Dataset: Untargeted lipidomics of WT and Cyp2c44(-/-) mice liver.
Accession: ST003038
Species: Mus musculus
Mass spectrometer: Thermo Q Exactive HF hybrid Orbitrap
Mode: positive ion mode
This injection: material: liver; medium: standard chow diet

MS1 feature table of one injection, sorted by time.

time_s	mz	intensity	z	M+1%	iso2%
391	790.5231	2.9e6	1	45	-
391	962.5605	2.9e6	1	58	-
391	874.5846	2.9e6	1	42	-
391	524.4668	2.9e6	1	36	-
391	632.3938	2.8e6	-	-	-
391	704.4505	2.7e6	1	39	-
391	930.5711	2.6e6	1	52	-
391	572.4884	2.5e6	1	32	-
391	594.3768	2.3e6	-	-	-
391	894.5468	2.0e6	1	45	-
391	818.5342	2.0e6	-	-	-
391	836.5004	2.0e6	-	-	-
391	760.4770	2.0e6	-	-	-
391	479.4092	2.0e6	1	45	-
391	912.5615	1.9e6	1	68	-
391	670.4077	1.9e6	-	-	-
391	540.4616	1.9e6	-	-	-
391	716.4495	1.8e6	-	-	-
391	519.4018	1.7e6	-	-	-
391	481.3128	1.7e6	-	-	-
391	458.4204	1.7e6	-	-	-
391	756.4819	1.6e6	-	-	-
391	628.5164	1.5e6	-	-	-
391	920.5118	1.5e6	-	-	-
391	486.4141	1.5e6	-	-	-
391	796.5515	1.5e6	-	-	-
391	732.4821	1.4e6	-	-	-
391	938.5627	1.4e6	-	-	-
391	884.5268	1.4e6	1	70	-
391	460.3639	1.4e6	-	-	-
391	472.3632	1.4e6	-	-	-
391	478.3529	1.4e6	-	-	-
391	626.5005	1.4e6	-	-	-
391	399.1994	1.3e6	-	-	-
391	698.5212	1.3e6	-	-	-
391	383.3518	1.3e6	-	-	-
391	842.5570	1.3e6	-	-	-
391	349.2729	1.3e6	-	-	-
391	490.3736	1.3e6	-	-	-
391	496.4350	1.3e6	-	-	-
391	838.5230	1.3e6	-	-	-
391	556.4584	1.3e6	-	-	-
391	526.4467	1.3e6	-	-	-
391	461.3616	1.2e6	-	-	-
391	408.2230	1.2e6	-	-	-
391	586.4690	1.2e6	-	-	-
391	716.4127	1.2e6	-	-	-
391	614.4995	1.2e6	-	-	-
391	477.3921	1.2e6	-	-	-
391	720.4815	1.2e6	-	-	-
391	446.3476	1.1e6	-	-	-
391	728.4482	1.1e6	-	-	-
391	437.3980	1.1e6	-	-	-
391	303.2311	1.1e6	-	-	-
391	718.4659	1.1e6	-	-	-
391	439.3777	1.1e6	-	-	-
391	448.2535	1.1e6	-	-	-
391	463.3762	1.0e6	-	-	-
391	434.2388	1.0e6	-	-	-
391	530.4426	1.0e6	-	-	-
391	449.3985	1.0e6	-	-	-
391	610.5060	1.0e6	-	-	-
391	432.2588	8.9e5	-	-	-
391	670.5260	8.9e5	-	-	-
391	861.5432	8.7e5	-	-	-
391	780.5206	8.7e5	-	-	-
391	710.4630	4.7e6	-	-	-
391	499.4548	3.8e6	-	-	-
391	496.3573	3.1e6	-	-	-
391	455.3133	2.6e6	-	-	-
391	481.4251	2.6e6	1	48	-
391	534.3338	2.6e6	-	-	-
391	397.1833	2.2e6	-	-	-
391	384.3835	2.0e6	-	-	-
391	465.3180	1.8e6	-	-	-
391	744.4816	1.7e6	-	-	-
391	381.1886	1.6e6	-	-	-
391	411.1990	1.3e6	-	-	-
391	533.4180	1.3e6	-	-	-
391	369.1518	1.3e6	-	-	-
391	297.1311	1.3e6	-	-	-
391	708.4204	1.2e6	-	-	-
391	455.2246	1.2e6	-	-	-
391	441.2097	1.2e6	-	-	-
391	451.3030	1.2e6	-	-	-
391	466.3524	1.2e6	-	-	-
391	559.4336	1.2e6	-	-	-
391	425.2143	1.2e6	-	-	-
391	732.4450	1.2e6	-	-	-
391	547.4337	1.2e6	-	-	-
391	383.1680	1.1e6	-	-	-
391	495.3285	1.1e6	-	-	-
391	367.1726	1.0e6	-	-	-
391	834.4899	1.0e6	-	-	-
391	505.3860	9.7e5	-	-	-
391	577.4449	9.5e5	-	-	-
391	343.1733	9.5e5	-	-	-
391	591.4605	9.2e5	-	-	-
391	311.1102	8.9e5	-	-	-
392	503.4071	3.4e6	-	-	-
392	353.1571	2.2e6	-	-	-
392	508.3756	2.1e6	1	42	-
392	341.1572	1.9e6	-	-	-
392	339.1415	1.8e6	-	-	-
392	295.1153	1.7e6	-	-	-
392	427.3032	1.5e6	-	-	-
392	385.1835	1.4e6	-	-	-
392	355.1731	1.2e6	-	-	-
392	413.1780	1.2e6	-	-	-
393	876.5372	4.5e6	1	49	-
393	892.5339	2.1e6	-	-	-
393	850.5234	2.0e6	1	46	-
393	217.0182	1.9e6	-	-	-
393	654.3767	1.5e6	-	-	-
394	456.3321	7.6e6	1	27	-
394	439.3055	5.5e6	-	-	-
394	477.2615	3.1e6	1	37	-
394	729.4913	9.0e5	-	-	-
395	341.3052	5.6e6	1	21	-
395	411.3107	4.9e6	-	-	-
395	358.3318	3.9e6	1	22	-
395	320.2070	9.6e5	-	-	-
395	526.4107	9.2e5	-	-	-
395	454.4252	9.1e5	-	-	-
396	387.3218	5.2e6	-	-	-
396	480.3820	4.0e6	1	33	-
396	228.1961	3.4e6	-	-	-
396	370.2952	2.4e6	-	-	-
396	622.3735	2.4e6	-	-	-
397	688.4566	8.2e6	1	41	-
397	738.4722	3.3e6	-	-	-
397	484.4358	3.1e6	1	32	-
397	632.3939	2.0e6	-	-	-
397	451.4146	1.1e6	-	-	-
398	441.3034	5.3e6	-	-	-
398	664.4569	4.1e6	1	39	-
398	710.4379	2.0e6	-	-	-
398	662.4406	1.8e6	1	43	-
398	572.3957	1.4e6	-	-	-
398	260.1494	9.9e5	-	-	-
398	340.3940	9.2e5	-	-	-
399	700.4567	7.8e6	1	45	9
399	776.5099	2.2e6	1	46	-
399	404.3156	1.1e6	-	-	-
400	470.2454	4.7e6	1	25	-
400	850.5232	3.1e6	1	56	-
400	454.3888	3.0e6	-	-	-
400	722.4384	2.0e6	-	-	-
400	408.3947	1.3e6	-	-	-
401	435.4196	3.4e6	1	33	-
401	453.2193	3.1e6	1	33	-
401	474.3130	2.4e6	-	-	-
401	491.3394	2.1e6	-	-	-
401	381.3728	1.7e6	-	-	-
401	412.4513	1.5e6	-	-	-
401	844.5731	1.3e6	1	47	-
402	508.4125	5.4e6	1	31	-
402	453.4302	2.6e6	-	-	-
402	442.3526	2.1e6	-	-	-
402	690.4699	1.4e6	-	-	-
402	530.3924	9.1e5	-	-	-
403	532.3735	7.1e6	1	29	-
403	576.3428	4.7e6	-	-	-
403	536.4075	1.4e6	-	-	-
403	528.4622	2.6e6	1	37	-
403	774.5308	2.1e6	-	-	-
403	820.5117	2.0e6	1	44	-
403	727.5300	1.8e6	1	51	-
403	776.5463	1.1e6	-	-	-
404	466.3292	8.3e6	1	27	-
404	678.4717	7.4e6	1	37	13
404	474.3788	4.4e6	1	29	-
404	646.4093	2.5e6	-	-	-
404	568.4939	2.2e6	1	32	-
404	479.3344	9.2e5	-	-	-
405	670.4245	3.1e6	-	-	-
405	438.3344	1.7e6	-	-	-
405	786.4943	1.3e6	-	-	-
405	576.4202	9.1e5	-	-	-
407	468.4409	9.2e6	1	32	-
407	480.4409	3.1e6	1	35	-
407	517.3670	2.7e6	-	-	-
407	714.4730	1.8e6	1	43	-
407	335.2710	1.7e6	-	-	-
407	293.2477	1.1e6	-	-	-
407	322.1863	9.5e5	-	-	-
407	523.4718	9.1e5	-	-	-
408	310.2742	1.1e6	-	-	-
408	663.4182	1.0e6	-	-	-
409	543.3825	2.5e6	-	-	-
409	584.5252	1.9e6	1	42	-
409	796.5513	1.6e6	1	47	-
409	423.3105	1.1e6	-	-	-
409	468.3448	7.9e6	1	26	13
409	426.3576	6.8e6	1	29	-
409	762.4938	3.0e6	-	-	-
409	766.5036	2.9e6	1	44	-
409	391.3208	2.9e6	-	-	-
409	432.3319	1.3e6	-	-	-
410	443.3559	7.6e6	-	-	-
410	468.4044	6.2e6	1	28	-
410	486.4513	5.2e6	1	33	-
410	424.4147	4.9e6	1	32	-
410	508.4833	4.4e6	1	35	33
410	818.5546	3.3e6	1	48	-
410	494.4199	3.3e6	-	-	-
410	447.3081	3.1e6	1	28	-
410	716.4877	1.2e6	1	46	-
410	726.4726	9.9e5	-	-	-
411	409.3312	3.0e6	-	-	-
411	538.4823	1.5e6	-	-	-
411	950.5616	1.1e6	-	-	-
411	346.2224	9.8e5	-	-	-
411	302.1964	9.0e5	-	-	-
411	272.1494	8.7e5	-	-	-
412	360.2897	4.1e6	1	26	-
412	708.5182	3.0e6	-	-	-
412	458.3473	2.6e6	1	29	-
412	417.3700	1.6e6	-	-	-
412	494.3967	1.6e6	-	-	-
412	262.1650	1.2e6	-	-	-
413	836.6008	9.7e5	-	-	-
414	728.4869	4.4e6	1	41	-
414	423.3831	2.1e6	1	36	-
415	860.5423	3.5e6	-	-	-
415	446.3474	1.8e6	-	-	-
415	508.4343	1.4e6	-	-	-
415	312.2896	1.1e6	-	-	-
416	472.3629	3.8e6	-	-	-
416	778.5034	3.3e6	1	47	-
417	463.4142	3.3e6	1	30	-
417	328.3210	3.0e6	-	-	-
417	832.5298	1.2e6	1	53	-
418	465.4298	5.0e6	1	33	-
418	529.3435	3.4e6	-	-	-
418	496.4351	1.6e6	-	-	-
419	740.4881	2.8e6	1	36	-
419	440.3191	1.9e6	-	-	-
419	636.4233	9.7e5	-	-	-
419	952.5777	9.5e5	-	-	-
419	424.4264	9.1e5	-	-	-
420	425.3260	9.4e6	1	31	-
420	463.2817	6.6e6	1	33	-
420	591.4617	5.8e6	1	43	-
420	828.5063	3.6e6	1	38	-
420	500.4308	2.7e6	1	32	-
421	455.3337	8.9e6	1	31	20
421	868.5337	2.1e6	1	50	-
421	666.4708	1.9e6	-	-	-
421	613.4458	1.4e6	-	-	-
421	487.4112	1.1e6	-	-	-
421	607.4550	1.1e6	-	-	-
421	686.4409	3.9e6	1	47	-
421	844.5474	2.9e6	1	55	-
421	484.3624	2.9e6	-	-	-
421	850.5278	2.6e6	1	54	-
421	886.5560	2.5e6	1	51	-
421	415.3414	2.3e6	-	-	-
421	452.3497	2.2e6	-	-	-
421	834.5282	2.2e6	-	-	-
421	423.3088	2.1e6	-	-	-
421	433.3519	1.8e6	-	-	-
421	924.5961	1.8e6	1	58	-
421	445.2918	1.8e6	-	-	-
421	930.5706	1.7e6	1	49	-
421	465.3186	1.5e6	-	-	-
421	650.4405	1.5e6	1	44	-
421	435.3459	1.5e6	-	-	-
421	474.3427	1.5e6	-	-	-
421	500.4670	1.3e6	1	38	-
421	417.3356	1.2e6	-	-	-
421	497.4560	1.2e6	-	-	-
421	546.3521	1.2e6	-	-	-
421	514.4830	1.1e6	-	-	-
421	557.3989	1.1e6	-	-	-
421	479.4450	1.0e6	-	-	-
422	440.3360	7.4e6	1	28	-
422	512.4664	5.6e6	1	36	-
422	706.5014	4.3e6	1	51	-
422	468.3674	3.0e6	-	-	-
422	502.4099	2.5e6	1	39	-
422	873.5691	2.4e6	-	-	-
422	742.5028	1.8e6	-	-	-
422	517.4218	1.6e6	-	-	-
422	818.5383	1.3e6	-	-	-
422	664.5155	1.3e6	-	-	-
422	493.4244	1.1e6	-	-	-
422	537.4865	9.1e5	-	-	-
423	600.3997	5.9e6	1	38	-
423	1103.7972	5.3e6	-	-	-
423	495.4402	3.6e6	1	43	-
423	418.3525	2.4e6	-	-	-
423	802.4997	2.2e6	-	-	-
423	524.4063	2.1e6	-	-	-
423	383.3149	1.3e6	-	-	-
424	828.5422	8.8e6	1	49	-
424	754.5035	5.1e6	1	47	-
424	804.5145	4.3e6	1	42	-
424	409.2924	3.9e6	-	-	-
424	490.4017	2.9e6	1	36	-
424	404.3361	2.7e6	-	-	-
424	764.5210	2.3e6	1	58	-
424	552.6419	1.8e6	-	-	-
424	582.4734	1.7e6	-	-	-
424	826.4968	1.6e6	-	-	-
424	440.3728	1.3e6	-	-	-
424	835.5293	1.2e6	-	-	-
424	300.9884	1.1e6	-	-	-
425	811.5311	7.1e6	-	-	-
425	832.5718	7.0e6	-	-	-
425	902.5400	5.9e6	1	53	-
425	442.4249	5.7e6	1	28	-
425	872.5645	5.4e6	-	-	-
425	906.5721	4.4e6	1	51	29
425	425.3982	4.4e6	1	28	-
425	528.4251	2.9e6	1	39	-
425	896.5654	2.7e6	1	54	-
425	690.4714	2.4e6	-	-	-
425	556.4938	2.4e6	1	41	-
425	770.4974	1.9e6	1	57	-
425	864.5260	1.9e6	1	52	-
425	904.5593	1.4e6	-	-	-
425	437.3986	1.3e6	-	-	-
425	516.4612	1.2e6	-	-	-
425	468.4401	1.1e6	-	-	-
425	594.4363	1.0e6	-	-	-
425	656.5097	1.0e6	-	-	-
425	587.4297	1.0e6	-	-	-
425	458.4199	9.5e5	-	-	-
426	524.3706	9.2e6	1	29	-
426	804.5769	8.6e6	1	51	-
426	898.5815	8.4e6	1	50	22
426	413.3259	8.3e6	1	23	-
426	878.5430	7.3e6	1	44	-
426	746.4974	6.8e6	1	43	-
426	474.3783	6.5e6	1	28	-
426	865.5794	6.4e6	1	78	-
426	654.4584	4.8e6	1	41	-
426	638.3385	4.4e6	-	-	-
426	822.5282	4.2e6	1	55	-
426	794.4973	4.0e6	1	49	-
426	806.5326	3.9e6	1	55	-
426	622.5052	3.9e6	1	48	-
426	573.4514	3.6e6	1	35	-
426	384.3946	3.5e6	-	-	-
426	310.3103	3.5e6	-	-	-
426	466.3349	3.2e6	-	-	-
426	479.3336	3.2e6	1	29	-
426	472.3628	3.1e6	-	-	-
426	848.5762	3.0e6	1	51	-
426	876.5361	2.9e6	1	56	-
426	688.4588	2.8e6	-	-	-
426	589.4461	2.5e6	1	38	-
426	566.5138	2.5e6	-	-	-
426	756.4830	2.5e6	-	-	-
426	624.4835	2.4e6	1	36	-
426	714.5320	2.0e6	-	-	-
426	612.5205	1.9e6	1	43	-
426	818.4960	1.8e6	-	-	-
426	521.4557	1.7e6	-	-	-
426	496.3387	1.7e6	-	-	-
426	830.5193	1.7e6	-	-	-
426	439.3417	1.7e6	-	-	-
426	463.3802	1.6e6	-	-	-
426	643.4197	1.6e6	-	-	-
426	410.4098	1.6e6	-	-	-
426	457.3519	1.5e6	-	-	-
426	686.5556	1.5e6	-	-	-
426	626.5367	1.4e6	-	-	-
426	407.3884	1.4e6	-	-	-
426	643.4572	1.3e6	-	-	-
426	670.5623	1.3e6	-	-	-
426	744.5198	1.3e6	-	-	-
426	712.6095	1.3e6	-	-	-
426	758.4980	1.3e6	-	-	-
426	818.5484	1.2e6	-	-	-
426	835.5903	1.2e6	-	-	-
426	437.3254	1.2e6	-	-	-
426	661.4297	1.2e6	-	-	-
426	758.5722	1.2e6	-	-	-
426	530.4773	1.2e6	-	-	-
426	629.4416	1.2e6	-	-	-
426	842.5484	1.2e6	-	-	-
426	509.4561	1.1e6	-	-	-
426	732.4826	1.1e6	-	-	-
426	645.4356	1.1e6	-	-	-
426	656.5462	1.1e6	-	-	-
426	628.5498	1.0e6	-	-	-
426	600.5198	9.7e5	-	-	-
426	561.4488	9.6e5	-	-	-
426	714.5876	9.5e5	-	-	-
426	710.5943	9.5e5	-	-	-
426	397.3303	9.0e5	-	-	-
426	452.2488	8.9e5	-	-	-
426	642.5301	8.8e5	-	-	-
427	435.3077	9.1e6	1	24	-
427	445.2710	7.4e6	1	28	-
427	381.2976	6.5e6	-	-	-
427	826.5600	5.3e6	1	53	-
427	605.3965	5.3e6	1	33	-
